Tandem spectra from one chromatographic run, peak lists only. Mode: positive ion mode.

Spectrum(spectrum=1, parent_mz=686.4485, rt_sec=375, ions=[(151.0769, 35), (189.0871, 34), (192.0737, 39), (208.0949, 49), (226.9503, 64), (289.9010, 44), (341.2153, 40), (408.9237, 39), (430.9190, 48), (461.3097, 35), (465.2079, 67), (481.3533, 35), (484.8354, 44), (496.3276, 38), (525.3435, 38), (536.7822, 35), (542.8723, 35), (548.8289, 39), (615.3998, 40), (627.6055, 35), (650.4250, 42), (651.4373, 68), (667.3922, 36), (683.3745, 35), (683.7231, 59), (683.9682, 43), (684.4757, 39), (686.4522, 999)])

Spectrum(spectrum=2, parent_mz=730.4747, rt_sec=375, ions=[(144.0766, 110), (226.9487, 148), (246.0017, 116), (273.1129, 108), (329.2278, 93), (363.2168, 95), (369.9081, 89), (375.3212, 83), (389.0713, 108), (430.9086, 138), (510.2761, 97), (541.3848, 112), (566.3062, 87), (566.8840, 104), (577.3859, 97), (595.0027, 89), (659.3698, 99), (664.4330, 116), (685.4340, 126), (686.4370, 116), (687.4390, 221), (694.9474, 201), (727.2405, 89), (727.4634, 173), (728.0094, 104), (728.4709, 160), (728.5161, 197), (730.4724, 999)])

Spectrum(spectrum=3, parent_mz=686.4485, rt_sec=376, ions=[(119.0474, 44), (140.1441, 46), (144.9319, 69), (158.9600, 52), (226.9506, 89), (319.1149, 45), (329.1728, 53), (346.0151, 41), (362.9172, 42), (382.2392, 57), (408.1191, 51), (412.9987, 49), (414.7681, 56), (421.2380, 49), (430.9219, 61), (434.9047, 55), (465.2036, 47), (551.3215, 60), (575.8231, 44), (626.7283, 51), (650.4290, 51), (652.4274, 53), (655.3385, 47), (668.4158, 54), (670.6869, 51), (683.4447, 47), (684.4784, 47), (686.4476, 999)])

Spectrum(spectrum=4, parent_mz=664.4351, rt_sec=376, ions=[(133.0639, 88), (151.1185, 82), (182.1028, 104), (191.1178, 86), (225.1101, 88), (321.8834, 90), (324.2157, 80), (350.2447, 90), (362.9190, 106), (362.9475, 94), (421.8550, 82), (439.2237, 88), (498.8804, 86), (498.9115, 80), (584.3604, 118), (595.8623, 104), (628.4684, 80), (628.8984, 86), (630.8806, 86), (649.2945, 88), (661.2620, 123), (661.3311, 80), (661.4838, 120), (661.9554, 133), (662.3958, 98), (662.4318, 96), (662.4689, 88), (664.4358, 999)])

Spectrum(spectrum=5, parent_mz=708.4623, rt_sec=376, ions=[(226.9558, 147), (235.1301, 140), (289.1695, 86), (311.8082, 82), (313.2825, 72), (362.9408, 80), (377.2090, 72), (488.2860, 67), (495.2879, 83), (498.2626, 96), (499.9078, 80), (501.0298, 83), (581.7653, 77), (595.3378, 71), (628.9075, 72), (636.6526, 74), (640.8074, 69), (661.4361, 67), (671.4139, 82), (672.4316, 116), (672.9373, 74), (674.4445, 91), (705.4076, 72), (705.9141, 77), (706.0304, 89), (706.4806, 80), (706.9171, 74), (708.4632, 999)])

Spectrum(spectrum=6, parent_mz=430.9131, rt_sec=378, ions=[(150.0662, 45), (158.9640, 196), (175.1108, 47), (226.9521, 999), (227.0798, 47), (227.9504, 46), (228.9536, 43), (233.1248, 52), (248.1014, 42), (249.0239, 50), (252.8862, 45), (285.1433, 69), (287.1600, 40), (294.9354, 53), (304.1460, 38), (311.3002, 41), (320.8753, 45), (329.1773, 47), (329.6830, 46), (339.1898, 37), (362.9272, 152), (363.3657, 42), (385.2038, 48), (390.3020, 45), (393.0080, 45), (428.2284, 42), (429.2158, 42), (429.3154, 75)])

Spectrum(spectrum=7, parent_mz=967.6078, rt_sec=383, ions=[(195.0637, 19), (226.9515, 67), (231.1546, 18), (352.1087, 17), (385.0294, 17), (391.2245, 17), (397.2628, 17), (404.9558, 18), (454.8932, 23), (463.3026, 19), (493.3670, 20), (494.2312, 22), (494.5597, 63), (495.2977, 999), (495.5716, 49), (496.3042, 324), (496.3941, 29), (496.4479, 17), (497.3038, 47), (498.3082, 25), (498.8913, 28), (536.3386, 32), (608.3630, 19), (624.7302, 17), (650.9269, 22), (673.3010, 19), (787.4039, 20), (967.6107, 191)])

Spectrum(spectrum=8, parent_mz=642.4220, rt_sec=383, ions=[(171.1009, 95), (177.1093, 104), (226.9506, 114), (313.1795, 93), (315.2292, 87), (329.2334, 82), (349.9533, 85), (388.8347, 85), (413.2484, 89), (431.9286, 89), (443.8899, 95), (485.3733, 91), (489.3276, 114), (495.3170, 91), (538.9918, 123), (553.3314, 114), (556.3552, 95), (573.1537, 82), (574.4374, 87), (577.3414, 83), (578.6955, 87), (579.0164, 95), (583.8779, 87), (606.3843, 186), (639.9578, 133), (640.4066, 114), (640.4378, 110), (642.4221, 999)])

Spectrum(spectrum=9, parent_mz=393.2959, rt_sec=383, ions=[(95.0849, 80), (140.0684, 87), (149.0242, 198), (158.9633, 74), (159.1114, 68), (159.9989, 87), (184.1196, 70), (188.9826, 74), (241.0565, 80), (253.8860, 107), (279.1561, 72), (293.0876, 93), (323.1121, 82), (329.2452, 140), (333.2431, 91), (349.8752, 68), (357.2475, 72), (370.8072, 93), (379.3138, 72), (390.3236, 76), (391.1931, 76), (391.2233, 138), (391.2588, 167), (393.2957, 999)])

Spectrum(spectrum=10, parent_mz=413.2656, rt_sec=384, ions=[(165.1888, 16), (171.0026, 16), (172.1128, 15), (185.9364, 15), (186.2160, 16), (189.0189, 24), (208.9569, 15), (215.1098, 19), (241.8517, 16), (248.1412, 23), (271.3163, 20), (273.7477, 21), (276.9346, 22), (301.1380, 42), (301.2051, 15), (302.8342, 19), (303.1422, 21), (343.8633, 25), (370.3250, 24), (371.1642, 24), (410.4702, 109), (411.0590, 17), (411.3036, 16), (411.4712, 86), (413.2646, 999)])

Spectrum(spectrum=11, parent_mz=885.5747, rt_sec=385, ions=[(158.9656, 97), (163.0750, 70), (190.9497, 71), (226.9502, 214), (352.9163, 87), (366.9088, 67), (410.4672, 193), (411.3033, 98), (411.4802, 150), (412.1492, 65), (413.2681, 453), (415.2822, 81), (424.2042, 65), (430.9166, 84), (469.2210, 67), (488.8617, 82), (494.5730, 102), (495.2971, 999), (496.3012, 265), (529.3190, 78), (568.0972, 70), (622.2462, 65), (672.3777, 74), (864.2426, 70), (881.6201, 123), (882.6141, 254), (883.6086, 148), (885.5654, 74)])

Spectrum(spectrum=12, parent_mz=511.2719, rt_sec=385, ions=[(106.9480, 93), (167.0666, 95), (183.1058, 109), (242.9203, 97), (256.0346, 93), (270.3141, 93), (285.3372, 97), (303.2643, 145), (305.9002, 88), (312.1136, 93), (325.3416, 99), (337.2741, 120), (377.2782, 88), (413.2691, 109), (440.1454, 133), (468.3204, 99), (471.7897, 90), (474.3177, 219), (475.8013, 107), (508.3912, 154), (508.5500, 490), (508.5786, 999), (509.3215, 233), (509.3626, 172), (509.5451, 763), (509.5872, 362), (509.6550, 374), (511.2711, 431)])

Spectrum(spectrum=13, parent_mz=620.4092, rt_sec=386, ions=[(146.1193, 154), (147.1227, 23), (158.9633, 22), (226.9531, 23), (249.1648, 15), (362.9258, 16), (430.9042, 18), (441.7764, 17), (494.6666, 18), (561.2769, 23), (572.3806, 15), (584.3835, 49), (584.8765, 22), (585.3658, 27), (585.8702, 16), (585.9064, 15), (586.3679, 16), (594.7169, 16), (601.3752, 17), (601.6046, 17), (606.6530, 18), (609.4365, 27), (617.3767, 16), (617.4487, 32), (617.9364, 75), (618.4368, 67), (618.8477, 16), (620.4111, 999)])

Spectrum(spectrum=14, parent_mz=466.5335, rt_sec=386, ions=[(134.9694, 72), (163.0068, 76), (211.1640, 56), (242.1897, 66), (242.2762, 50), (261.2203, 52), (297.7958, 56), (341.2046, 80), (343.1964, 66), (351.3223, 59), (355.2679, 56), (379.2182, 53), (423.3193, 49), (424.4474, 59), (449.3889, 56), (450.1909, 53), (452.3514, 54), (463.4542, 64), (466.5339, 999)])

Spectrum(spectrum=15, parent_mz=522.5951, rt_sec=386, ions=[(93.0737, 57), (133.0846, 50), (178.9848, 51), (210.1155, 63), (226.9505, 53), (242.2919, 50), (250.2015, 72), (252.8731, 53), (255.2873, 61), (264.1299, 122), (270.3101, 60), (330.2429, 57), (354.3805, 51), (362.1987, 55), (365.2531, 83), (367.2604, 63), (388.8441, 82), (394.2749, 57), (417.2959, 51), (457.8583, 62), (461.7462, 62), (469.3773, 50), (490.8186, 65), (519.2667, 53), (519.3353, 74), (519.8376, 116), (520.5779, 140), (522.5963, 999)])

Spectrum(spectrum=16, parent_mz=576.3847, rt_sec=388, ions=[(96.9397, 38), (192.1123, 41), (207.0933, 40), (226.9515, 39), (233.1143, 43), (239.0312, 38), (277.1806, 46), (283.3173, 38), (342.6948, 41), (377.2207, 38), (413.2779, 38), (435.2617, 49), (441.3324, 89), (441.3394, 52), (464.8474, 45), (477.4140, 45), (496.3453, 44), (518.4279, 44), (540.3539, 49), (540.8431, 39), (541.3616, 132), (553.3375, 39), (561.9572, 42), (565.4176, 56), (565.9000, 48), (573.4195, 96), (574.4294, 61), (576.3824, 999)])

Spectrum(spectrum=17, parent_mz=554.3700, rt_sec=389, ions=[(158.9695, 44), (215.1409, 39), (232.1326, 44), (272.1795, 39), (279.0853, 34), (311.2988, 51), (353.2121, 36), (441.3023, 40), (441.3431, 74), (442.3377, 65), (483.2720, 34), (488.3036, 47), (496.3008, 42), (508.6004, 34), (509.6063, 39), (518.3438, 35), (519.8372, 40), (542.1490, 34), (543.8764, 44), (544.3757, 48), (551.3513, 55), (551.8359, 40), (551.8831, 72), (552.0273, 42), (552.3945, 82), (552.6204, 40), (554.3709, 999)])

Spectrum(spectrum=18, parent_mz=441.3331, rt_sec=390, ions=[(162.9991, 91), (167.0052, 75), (167.9350, 83), (226.9535, 93), (238.9514, 96), (249.1397, 106), (359.1359, 83), (371.1611, 116), (407.7054, 91), (408.2802, 93), (413.1810, 81), (424.4059, 89), (438.2932, 108), (438.3995, 98), (438.8033, 133), (439.3241, 160), (441.3343, 999)])

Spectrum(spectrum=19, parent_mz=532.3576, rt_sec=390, ions=[(123.9415, 46), (153.0822, 64), (163.0830, 54), (226.9514, 147), (227.9565, 53), (235.1311, 122), (250.1617, 46), (322.7340, 57), (327.2224, 51), (330.2428, 49), (336.8071, 45), (399.2541, 59), (489.8049, 51), (495.2984, 255), (496.3167, 59), (496.8225, 59), (506.9639, 51), (509.3148, 76), (510.3214, 61), (521.8735, 79), (522.3643, 46), (529.3110, 51), (529.3886, 70), (530.3738, 55), (530.5287, 225), (530.6937, 49), (530.8506, 51), (532.3569, 999)])

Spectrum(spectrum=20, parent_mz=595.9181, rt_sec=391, ions=[(158.9661, 282), (181.9660, 319), (185.8879, 349), (226.9512, 919), (295.1160, 313), (296.3344, 282), (320.8703, 355), (336.2558, 294), (340.3631, 325), (362.9199, 355), (377.2248, 300), (456.8396, 447), (561.4811, 362), (562.3603, 441), (562.3961, 282), (562.8693, 502), (564.3380, 313), (571.3810, 300), (575.3842, 282), (587.9087, 693), (589.4526, 288), (592.3846, 576), (592.8762, 447), (593.2832, 447), (593.4991, 288), (593.8677, 423), (594.3657, 306), (595.9183, 999)])

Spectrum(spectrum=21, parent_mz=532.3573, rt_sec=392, ions=[(158.9630, 129), (169.1906, 39), (177.1091, 41), (226.9533, 155), (227.9557, 81), (245.0068, 38), (250.1331, 34), (255.1439, 45), (294.9516, 48), (298.1768, 48), (362.9284, 35), (375.6952, 35), (394.8951, 34), (462.4729, 39), (488.4882, 37), (490.3066, 40), (490.9590, 38), (495.2975, 136), (521.8729, 34), (523.3653, 45), (525.2703, 43), (529.3744, 62), (529.5393, 55), (529.8050, 34), (530.3925, 39), (530.5264, 306), (530.6574, 60), (532.3571, 999)])

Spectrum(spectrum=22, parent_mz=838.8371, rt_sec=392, ions=[(158.9646, 207), (226.9486, 999), (243.9363, 67), (275.1624, 66), (294.1420, 82), (301.2122, 72), (348.0801, 66), (362.9231, 317), (374.8714, 78), (386.2106, 71), (405.8303, 71), (423.2131, 72), (430.9149, 216), (468.1313, 69), (495.3299, 74), (566.8848, 196), (598.8926, 105), (606.8140, 71), (634.8867, 96), (635.8767, 86), (656.7911, 69), (702.8768, 169), (752.4775, 66), (770.8390, 66), (770.8820, 110), (793.7796, 69), (832.9481, 69), (835.5522, 77)])

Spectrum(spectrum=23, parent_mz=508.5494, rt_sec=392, ions=[(166.8893, 75), (204.0607, 94), (226.9490, 105), (242.2765, 73), (256.2628, 180), (264.1651, 73), (275.1063, 79), (294.9345, 73), (326.2543, 79), (341.3549, 95), (349.1876, 73), (359.2222, 73), (368.2647, 97), (369.1656, 99), (371.1691, 75), (372.1660, 86), (373.1688, 81), (439.1568, 134), (441.3279, 176), (442.9185, 101), (443.3291, 81), (489.7955, 75), (499.3693, 90), (504.8235, 90), (505.5102, 92), (506.3774, 141), (506.5673, 95), (508.5463, 999)])

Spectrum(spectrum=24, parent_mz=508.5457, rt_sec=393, ions=[(109.1037, 67), (110.1017, 58), (133.0870, 65), (143.0883, 68), (226.9486, 61), (256.2635, 212), (256.3012, 107), (271.0023, 87), (271.3301, 73), (276.1575, 80), (296.0948, 57), (326.3519, 85), (347.1864, 72), (364.9300, 58), (367.2616, 115), (431.2439, 68), (441.3307, 60), (445.2891, 68), (455.3281, 60), (463.3216, 58), (464.4576, 64), (475.3338, 72), (505.3521, 75), (505.8086, 58), (506.3110, 67), (506.5207, 100), (506.5780, 60), (508.5484, 999)])

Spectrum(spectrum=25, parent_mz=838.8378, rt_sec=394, ions=[(105.0712, 87), (158.9637, 119), (198.1454, 100), (203.0983, 87), (226.9503, 999), (228.9609, 98), (233.1205, 114), (315.1845, 90), (329.0000, 87), (334.9434, 92), (362.9234, 154), (368.1536, 100), (423.2548, 94), (430.9128, 146), (430.9800, 87), (431.9197, 87), (465.2256, 108), (485.9717, 94), (488.3174, 94), (499.9218, 90), (532.8567, 106), (535.2806, 112), (566.8874, 108), (634.8705, 125), (702.8708, 137), (708.4819, 131), (769.5319, 87), (770.8442, 129)])

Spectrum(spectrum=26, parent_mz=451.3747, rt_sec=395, ions=[(159.0045, 35), (166.0913, 32), (176.0262, 27), (178.9879, 27), (189.0085, 24), (190.9892, 27), (216.9183, 22), (244.2639, 32), (259.0263, 22), (261.0281, 23), (306.1037, 25), (334.8059, 30), (334.8387, 26), (360.0315, 33), (370.8288, 25), (383.2142, 22), (385.1725, 26), (385.3679, 24), (395.2686, 36), (413.3482, 24), (414.2470, 32), (445.7776, 33), (448.3818, 73), (448.7239, 25), (449.1900, 26), (449.3173, 26), (449.3777, 73), (451.3773, 999)])

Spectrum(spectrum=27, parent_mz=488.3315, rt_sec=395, ions=[(177.1105, 94), (195.0678, 43), (203.0847, 37), (210.1132, 42), (226.9538, 45), (231.1350, 44), (249.1782, 43), (253.1493, 45), (277.8443, 40), (289.1909, 42), (314.1862, 62), (351.1979, 38), (359.1785, 47), (361.1880, 40), (367.9064, 52), (397.2377, 40), (440.7701, 46), (447.3042, 38), (460.7474, 51), (478.3469, 43), (485.2230, 45), (485.3824, 94), (485.7449, 40), (486.2933, 40), (486.3511, 68), (486.4408, 43), (486.4978, 158), (488.3340, 999)])

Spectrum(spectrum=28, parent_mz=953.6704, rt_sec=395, ions=[(158.9616, 133), (223.1652, 84), (226.9525, 103), (249.0839, 88), (252.8847, 117), (326.1479, 84), (341.0365, 103), (362.9273, 189), (391.2232, 94), (421.0558, 111), (448.3698, 96), (451.3801, 195), (462.8388, 103), (524.8193, 90), (548.7564, 86), (566.8818, 98), (592.8176, 115), (606.3804, 86), (621.2618, 90), (702.8531, 117), (708.9448, 109), (714.8339, 148), (745.8620, 88), (750.4512, 123), (894.7438, 98), (949.7396, 119), (951.0710, 86), (953.6737, 999)])

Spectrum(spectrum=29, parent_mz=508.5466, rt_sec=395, ions=[(133.9820, 70), (137.0588, 63), (141.1597, 66), (166.0877, 83), (226.9527, 103), (234.1098, 59), (254.1366, 63), (256.2719, 175), (256.3099, 61), (257.2670, 74), (267.1865, 63), (271.3210, 59), (277.9339, 62), (284.2965, 80), (305.1295, 56), (306.8988, 59), (346.3460, 56), (367.2627, 65), (371.1778, 78), (373.2165, 63), (442.3297, 56), (461.4012, 56), (463.3217, 107), (472.9515, 63), (499.8653, 62), (504.9240, 58), (505.3637, 69), (508.5500, 999)])

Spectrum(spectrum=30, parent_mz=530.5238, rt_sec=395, ions=[(144.0832, 118), (158.9648, 115), (162.9488, 138), (177.1158, 118), (184.8967, 227), (254.1319, 140), (267.2711, 149), (271.1604, 123), (318.3131, 166), (329.2608, 132), (349.2188, 152), (375.2070, 138), (392.2474, 118), (395.2227, 123), (397.2255, 118), (452.3740, 143), (470.9323, 160), (509.3209, 140), (509.5140, 174), (521.2161, 115), (521.3591, 230), (521.8646, 140), (522.3527, 123), (527.2815, 132), (527.3315, 194), (528.5192, 115), (528.5558, 188), (530.5272, 999)])

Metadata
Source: Cyanobacteria
Instrument: maXis
Preparation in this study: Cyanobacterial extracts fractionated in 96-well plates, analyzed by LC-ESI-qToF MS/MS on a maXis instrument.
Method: LC-ESI-qToF MS/MS, maXis
Study: Cyanobacteria
Repository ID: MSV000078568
